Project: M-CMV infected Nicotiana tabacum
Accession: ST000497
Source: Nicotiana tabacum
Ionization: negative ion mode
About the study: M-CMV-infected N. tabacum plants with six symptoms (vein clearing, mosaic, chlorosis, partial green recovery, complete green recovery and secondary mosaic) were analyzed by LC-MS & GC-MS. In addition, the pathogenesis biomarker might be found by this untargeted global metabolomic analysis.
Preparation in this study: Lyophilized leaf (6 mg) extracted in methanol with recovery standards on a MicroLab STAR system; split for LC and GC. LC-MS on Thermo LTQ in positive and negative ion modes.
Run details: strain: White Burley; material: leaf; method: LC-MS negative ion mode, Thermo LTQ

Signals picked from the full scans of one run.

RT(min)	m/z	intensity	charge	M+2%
1.50	279.1	1.6e3	-	-
1.50	500.2	1.2e3	-	-
1.50	280.1	1.1e3	-	-
1.50	242.1	1.1e3	-	-
1.50	634.3	9.5e2	1	-
1.50	373.2	7.4e2	-	-
1.50	302.1	7.3e2	-	-
1.51	285.2	1.8e3	-	-
1.51	335.1	1.1e3	-	-
1.51	469.7	9.4e2	-	-
1.52	245.1	3.3e3	-	-
1.52	239.1	2.7e3	-	-
1.52	323.1	7.9e2	-	-
1.53	228.1	1.4e3	-	-
1.53	515.3	1.4e3	-	-
1.53	383.1	9.9e2	1	-
1.53	296.1	8.6e2	-	-
1.53	295.1	8.4e2	-	-
1.53	444.3	8.3e2	-	-
1.53	267.1	3.3e3	1	-
1.53	257.2	1.3e3	-	-
1.53	516.3	9.5e2	-	-
1.54	501.2	5.0e3	1	-
1.54	367.1	1.4e3	1	-
1.54	317.8	7.4e2	-	-
1.55	172.2	3.6e3	-	-
1.55	343.1	2.1e3	-	-
1.55	250.2	1.9e3	-	-
1.55	246.4	9.2e2	-	-
1.56	382.1	1.8e3	-	-
1.56	215.0	1.3e3	-	-
1.56	359.1	1.1e3	-	-
1.57	727.4	2.9e3	1	-
1.57	138.0	6.2e3	-	-
1.57	419.2	2.9e3	1	-
1.57	430.9	1.7e3	1	-
1.57	222.2	1.7e3	-	-
1.57	469.1	1.0e3	1	-
1.57	827.1	8.7e2	1	-
1.58	295.0	1.6e3	-	-
